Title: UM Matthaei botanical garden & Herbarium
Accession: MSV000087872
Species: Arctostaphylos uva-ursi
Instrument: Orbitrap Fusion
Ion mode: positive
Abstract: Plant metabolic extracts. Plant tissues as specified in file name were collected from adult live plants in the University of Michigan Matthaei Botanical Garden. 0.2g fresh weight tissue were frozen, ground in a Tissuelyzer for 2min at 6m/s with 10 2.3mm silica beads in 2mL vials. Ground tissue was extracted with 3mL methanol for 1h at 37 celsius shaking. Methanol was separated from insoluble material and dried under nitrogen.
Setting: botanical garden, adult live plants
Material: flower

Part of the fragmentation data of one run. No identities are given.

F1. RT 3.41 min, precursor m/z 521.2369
521.237  100
285.112  49
447.163  45
359.185  42
373.091  39
259.115  29
355.080  28
429.151  25
185.041  16
503.223  15
209.153  10
335.324  9
335.290  7
229.049  7
458.777  7
331.028  6

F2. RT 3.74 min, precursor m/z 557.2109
321.085  100
293.090  61
511.205  49
335.099  15
311.101  14
215.059  12
275.080  10
359.100  5
389.113  5
339.094  5
233.069  4
437.131  3
524.499  3
253.929  3
131.881  2
479.531  2

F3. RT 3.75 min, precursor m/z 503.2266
503.226  100
429.153  85
285.111  17
259.116  12
357.132  9
341.173  9
283.059  7
355.080  6
387.142  6
267.099  6
185.042  5
413.194  5
327.121  5
429.213  4
313.070  4
299.060  4
399.141  2
259.058  2
112.007  2
267.065  2
338.838  2
333.080  2
391.150  2
94.865  2

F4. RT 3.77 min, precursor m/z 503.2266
503.227  100
429.153  79
259.115  10
357.134  8
283.057  7
313.070  6
299.060  5
104.022  5
122.089  5
341.173  5
285.109  5
297.247  5
236.172  5
228.772  4
101.050  4
201.846  4

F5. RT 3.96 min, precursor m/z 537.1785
537.174  100
347.094  66
375.124  42
185.042  14
301.050  8
259.113  7
213.072  6
375.163  5
335.356  4
335.322  3
463.101  3
319.061  2
228.869  2
75.927  2
54.019  1

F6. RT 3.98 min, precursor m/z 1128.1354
277.034  100
303.013  82
941.086  73
221.007  33
477.032  32
109.029  21
193.013  19
747.615  15
621.071  15
449.033  7
918.401  7
429.046  7
957.464  6
259.023  6
275.018  6
431.027  6
239.018  5
347.958  5
459.017  5
81.034  5

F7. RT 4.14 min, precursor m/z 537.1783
347.094  100
537.177  84
185.042  29
375.123  19
213.073  12
335.342  10
299.060  5
335.303  5
203.052  4
300.062  4
335.400  4
357.112  3
372.063  3
183.163  3
315.818  3
301.045  3
67.883  2

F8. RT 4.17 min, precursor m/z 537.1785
347.094  100
537.175  70
185.042  28
203.052  13
375.123  11
213.072  10
335.364  9
335.321  4
375.164  4
300.062  3
345.974  2
299.063  2
82.925  2

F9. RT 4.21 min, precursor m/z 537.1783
347.094  100
537.174  62
185.041  22
375.123  21
213.073  12
299.062  4
174.923  4
512.407  4
287.837  4
131.943  3
67.998  3

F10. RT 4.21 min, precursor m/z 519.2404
271.114  100
299.062  23
167.056  10
511.020  8
364.246  7
65.906  5

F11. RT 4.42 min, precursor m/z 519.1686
519.168  100
357.115  56
299.062  12
335.348  12
82.918  4
407.287  4
367.077  4
325.071  4
218.188  4
219.139  3
215.142  3
346.724  3
354.988  3
56.944  3
141.814  3
86.952  2

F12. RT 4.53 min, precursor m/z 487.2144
487.213  100
185.042  22
325.032  19
203.052  12
335.094  5
324.026  3
132.911  2
184.180  2

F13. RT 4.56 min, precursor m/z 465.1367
303.049  100
317.084  89
465.134  74
277.034  18
85.029  8
335.373  5
303.018  4
369.061  3
91.039  3
335.338  3
377.465  3
127.039  3
315.048  3
345.058  2
314.010  2
247.160  2

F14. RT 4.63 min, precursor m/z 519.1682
519.167  100
357.114  59
367.081  15
325.070  14
337.070  9
335.411  8
299.061  6
335.367  5
167.055  3
245.151  3
452.210  3
80.028  2
511.899  2
91.058  2

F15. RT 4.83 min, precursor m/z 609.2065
419.121  100
289.059  78
265.059  51
247.048  37
307.069  19
301.059  9
401.111  7
205.038  6
283.069  6
229.037  5
359.101  5
187.027  3
593.392  3
506.177  3
351.306  2
488.715  2
393.995  2
579.913  2

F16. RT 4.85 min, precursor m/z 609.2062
419.121  100
289.059  78
265.059  54
247.048  30
307.069  21
401.110  11
301.059  8
359.101  6
283.070  6
229.037  5
377.112  5
205.038  4
187.028  2
175.064  2

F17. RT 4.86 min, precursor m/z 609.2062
419.122  100
289.059  68
265.059  49
247.048  32
307.069  19
401.112  11
359.101  6
301.059  6
283.070  5
205.038  4
229.040  4
193.049  3
187.028  3
377.111  3
194.053  2

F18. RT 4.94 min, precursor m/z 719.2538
465.117  100
313.070  61
223.097  31
331.081  25
123.044  23
387.142  20
325.069  18
447.104  17
405.153  12
165.055  10
674.130  9
403.996  8
700.769  8
610.133  7
71.047  7
147.044  6
114.994  6
196.167  6

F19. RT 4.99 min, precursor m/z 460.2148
460.214  100
419.121  19
401.111  18
265.059  16
247.048  10
219.053  7
298.162  6
327.038  5
373.116  4
287.109  3
201.043  3
383.101  2
221.070  2
229.037  2
345.048  2
355.104  2
203.059  2
329.128  2
273.064  2
237.065  1
321.123  1
283.070  1
375.131  1
309.028  1
299.043  1
303.112  1
357.121  1
317.054  1

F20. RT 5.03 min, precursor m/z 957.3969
337.117  100
802.300  93
460.185  87
339.133  84
601.263  72
640.249  66
371.160  63
763.319  56
478.196  52
475.171  48
925.362  36
297.123  30
345.143  29
338.125  24
369.143  22
140.070  20
331.128  20
672.275  18
501.186  17
499.172  12
442.179  12
803.307  11
795.336  11
784.280  10
334.092  9
865.209  9
694.378  8
271.147  8
466.204  8
329.754  7
134.969  7
103.883  7
103.974  6

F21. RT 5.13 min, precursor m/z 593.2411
593.240  100
431.188  52
335.386  10
357.115  7
179.032  6
355.069  5
112.911  4
191.094  4
190.989  4
76.065  4
85.874  3

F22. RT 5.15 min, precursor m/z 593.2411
593.240  100
431.188  45
357.114  15
335.362  12
335.325  5
259.114  5
428.726  4
148.141  4
271.800  3
235.825  3
82.920  3
106.968  3
63.982  3

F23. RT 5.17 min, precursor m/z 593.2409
593.239  100
431.189  18
357.115  16
381.342  6
335.384  5
355.069  5
533.496  5
115.892  5
367.428  5
539.950  4
325.284  4
155.970  4
62.909  4
81.997  4

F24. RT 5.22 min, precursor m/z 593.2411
593.241  100
431.189  24
357.114  13
335.397  10
303.086  7
259.114  5
566.442  5
355.070  5
531.383  5
527.769  4
82.911  4
101.951  4
200.239  4
84.015  4
55.999  3

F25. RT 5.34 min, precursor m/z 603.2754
262.143  100
160.075  33
244.133  30
206.081  13
85.029  9
127.039  9
145.050  5
188.070  3

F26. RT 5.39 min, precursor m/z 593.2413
593.240  100
431.188  45
357.115  11
335.366  9
259.117  3
59.942  3

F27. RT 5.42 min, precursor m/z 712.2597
193.086  100
345.133  48
303.086  19
260.127  17
165.055  11
123.044  7
151.039  5
223.095  3
147.044  2
398.161  2

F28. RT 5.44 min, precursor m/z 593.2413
593.240  100
431.187  34
357.115  9
519.170  4
213.073  4
384.102  3
288.920  3
346.405  3
476.664  3
234.028  3
335.286  3
437.802  2
116.071  2

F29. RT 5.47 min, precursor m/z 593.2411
593.240  100
431.189  27
357.117  12
347.093  10
335.396  8
519.165  6
335.355  5
424.161  3
538.625  3
259.117  3
170.833  3

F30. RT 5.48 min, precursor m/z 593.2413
593.241  100
431.188  37
347.094  13
335.406  4
357.115  3
226.937  3
185.042  3
266.014  3
85.990  3
101.070  2

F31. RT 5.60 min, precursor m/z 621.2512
621.250  100
368.108  37
369.114  9
459.199  9
206.055  6
205.047  6
553.720  5
424.305  5
458.485  4
82.917  4
318.001  4
120.012  4

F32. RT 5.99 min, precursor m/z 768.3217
193.086  100
345.133  47
316.191  28
303.086  25
123.044  8
165.054  8
214.123  6
244.133  5
151.039  4
184.111  4
146.097  3
196.112  3
335.659  3
101.077  3

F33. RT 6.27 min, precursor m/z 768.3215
193.086  100
345.133  53
316.190  26
303.086  21
165.055  12
123.044  7
244.133  7
214.122  5
151.039  4
147.044  4
223.095  3
424.404  3
271.958  2
82.916  2

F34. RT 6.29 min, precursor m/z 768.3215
193.086  100
345.133  48
316.190  25
303.085  21
165.055  11
123.044  8
244.133  5
214.123  4
746.300  4
151.039  3
223.096  3
147.044  3
424.380  3
249.940  2
82.923  2

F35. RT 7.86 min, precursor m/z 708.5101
551.327  100
495.265  91
607.390  86
663.452  57
439.203  12
57.070  3

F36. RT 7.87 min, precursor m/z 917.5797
639.278  100
551.266  66
579.261  61
917.573  51
607.254  40
885.550  34
552.277  33
565.243  26
503.243  20
621.236  20
606.244  16
521.252  11
547.234  9
580.272  8
799.547  7
899.537  7
638.268  7
517.221  6
830.565  5
561.207  5
595.248  5
480.252  4
535.236  4
611.251  4
858.564  4
620.233  3
520.247  3
545.217  3
479.243  3
533.218  2
69.070  2
589.233  2
575.230  2
518.226  2

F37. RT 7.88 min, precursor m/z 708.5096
551.327  100
495.265  97
607.390  90
663.452  58
439.202  15
57.071  2

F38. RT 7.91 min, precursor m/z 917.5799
639.278  100
551.266  72
579.261  59
917.574  50
607.254  38
885.550  37
552.276  36
565.243  30
503.243  21
621.247  18
606.246  15
521.255  11
580.271  9
547.233  9
799.554  8
638.269  7
830.568  6
561.208  6
517.222  6
899.530  5
595.255  5
611.252  5
858.561  5
535.240  4
480.249  4
589.233  3
520.244  3
545.216  3
620.227  2
465.228  2
69.070  2
477.267  2

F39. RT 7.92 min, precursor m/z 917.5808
639.279  100
551.266  68
579.262  59
917.573  50
607.255  37
552.277  35
885.550  32
565.243  28
503.244  20
621.246  18
606.247  15
521.253  11
547.234  10
580.268  10
799.553  8
899.533  7
561.206  7
517.222  6
638.270  6
830.561  6
595.253  5
535.228  5
480.252  5
589.243  5
611.249  4
520.248  3
858.560  3
465.228  3
605.238  2
545.220  2
69.070  2
477.266  2

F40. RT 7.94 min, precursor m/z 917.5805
639.279  100
551.267  72
579.262  58
917.574  51
607.255  38
885.551  37
552.278  33
565.244  30
503.244  19
606.246  18
621.244  18
521.254  11
580.269  9
547.236  8
799.551  8
517.219  8
638.262  6
611.247  6
899.539  6
830.573  6
858.567  5
595.251  5
480.251  5
561.208  4
520.245  4
523.233  3
465.228  3
535.236  3
545.220  3
589.219  3
537.246  2
605.239  2
479.239  2
843.541  2
623.246  2
